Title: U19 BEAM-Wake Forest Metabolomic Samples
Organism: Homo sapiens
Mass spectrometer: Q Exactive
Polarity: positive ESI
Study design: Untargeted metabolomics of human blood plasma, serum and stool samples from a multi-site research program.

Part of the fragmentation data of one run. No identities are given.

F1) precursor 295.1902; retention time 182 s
81.0700;41|93.0699;76|95.0492;33|95.0855;100|97.0648;38|99.0441;83|99.0806;40|107.0856;91|
109.0649;81|109.1013;44|111.0806;47|119.0858;66|121.1014;38|123.0806;69|124.0760;51|125.0600;53|
125.0963;51|127.0756;38|133.1014;66|135.0807;83|137.0964;72|147.1170;33|149.0961;44|153.0911;66|
157.1012;37|159.1168;71|173.1329;35|201.1281;36

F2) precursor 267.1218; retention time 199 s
81.0701;29|93.0699;29|95.0856;24|99.0441;45|101.0598;24|105.0700;27|107.0856;29|119.0857;35|
121.1014;33|123.0806;30|133.1015;23|135.0808;23|145.1012;28|149.0963;43|151.0755;34|152.0835;38|
163.1115;22|165.0547;48|183.1020;32|189.1276;25|191.1071;34|203.1071;26|207.1019;46|231.1017;25|
231.1378;27|249.1122;29|249.1483;30|267.1208;100

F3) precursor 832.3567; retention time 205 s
124.0759;7|126.0915;1|138.0917;2|180.1021;100|181.1055;11|303.1703;19|304.1738;3|305.1870;1|
403.0956;2

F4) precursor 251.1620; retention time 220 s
71.0495;2|81.0699;3|93.0699;3|95.0492;2|95.0855;3|99.0440;2|105.0700;2|107.0856;3|
109.0650;2|109.1013;2|119.0857;2|121.1014;2|123.0807;2|125.0963;1|133.1014;2|135.0807;2|
137.0600;3|137.0965;2|145.1014;2|147.1170;2|149.0963;2|153.0912;2|165.1274;1|173.0965;2|
175.1118;2|233.1525;3|233.1650;4|251.1618;100

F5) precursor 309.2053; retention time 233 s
67.0546;38|71.0495;32|81.0701;53|83.0492;34|85.0650;33|93.0700;55|95.0857;52|99.0442;69|
99.0805;44|105.0337;41|105.0700;33|107.0857;79|109.0650;48|109.1014;75|119.0857;48|121.1014;49|
123.0806;73|125.0964;62|127.0758;41|127.1119;53|133.1015;54|137.0965;36|149.0965;41|151.1118;33|
163.1118;41|273.1849;77|291.1954;58|309.2043;100

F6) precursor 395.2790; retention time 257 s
85.0649;6|89.0597;5|93.0700;8|95.0857;10|99.0441;7|99.0806;6|105.0701;5|107.0856;13|
109.0650;5|109.1012;6|119.0858;7|121.1014;6|125.0964;21|127.1120;13|131.0860;6|133.1017;5|
147.1171;6|155.1069;9|163.1120;5|165.1275;7|183.1386;5|189.1277;6|195.1234;6|209.1174;9|
209.1538;6|277.2164;6|377.2695;5|395.2770;100

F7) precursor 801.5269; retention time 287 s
53.9761;2|58.9320;2|81.9269;2|91.8882;6|112.0850;2|114.8721;2|119.0623;2|119.0856;3|
131.8730;2|150.8237;2|346.0364;2|411.2508;64|412.2542;25|413.2665;100|414.2709;15|573.0248;3

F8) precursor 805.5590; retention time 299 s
69.0338;2|413.2663;100|414.2696;34|415.2819;21

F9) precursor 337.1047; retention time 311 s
60.0448;15|337.1047;100

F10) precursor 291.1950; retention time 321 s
55.0548;21|67.0546;54|69.0702;21|71.0858;47|79.0546;33|81.0700;59|89.0599;30|91.0544;19|
93.0699;44|95.0856;56|97.1014;27|99.0808;21|105.0702;29|107.0857;72|109.1013;41|119.0860;24|
121.1016;29|133.1017;31|135.1175;30|147.1173;28|149.0964;27|165.0913;100|171.1021;21|177.1278;19|
179.1073;28|193.1228;56|275.2009;96|291.1939;89

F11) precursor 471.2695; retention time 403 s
57.0704;1|69.0703;2|81.0702;2|84.0809;4|90.9767;16|91.8887;3|109.1011;2|125.0210;2|
129.1638;1|131.0879;1|141.9366;1|149.0600;3|159.0917;3|181.8257;1|188.0710;3|189.0743;3|
206.1006;1|245.1903;1|258.1123;1|289.1795;2|325.2112;2|344.1526;1|359.2547;2|403.2820;100|
403.3214;2|404.2853;23|405.2896;2|427.0313;1

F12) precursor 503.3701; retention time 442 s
75.8851;6|77.9536;7|87.0247;6|89.0598;14|91.8896;8|95.0289;7|95.0856;16|98.0823;6|
105.0335;17|107.0856;7|109.9331;7|117.9168;7|163.0750;13|165.0912;11|168.9937;8|169.9759;7|
188.0309;7|216.8138;6|251.1734;7|274.2802;8|275.6957;7|463.3577;8|485.3609;12|503.3699;100

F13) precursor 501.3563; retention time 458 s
53.9929;2|58.9920;3|83.0856;3|89.0599;4|92.8785;3|149.0210;3|149.1823;3|189.1126;8|
307.2276;4|321.1725;3|357.2759;6|358.2809;4|359.1181;3|375.2870;100|376.2906;21|501.3553;52

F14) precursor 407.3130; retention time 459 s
66.9504;4|91.8881;5|94.9144;5|95.0856;7|109.0762;7|109.1013;9|110.1010;5|111.0417;5|
121.1015;5|258.0934;5|319.2615;11|324.8837;5|358.7374;5|407.3133;100

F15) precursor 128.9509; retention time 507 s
77.0013;2|77.9989;29|84.0808;1|86.0064;6|87.0041;100|88.9525;1|96.0093;5|111.9684;5|
112.9669;2|113.9638;64
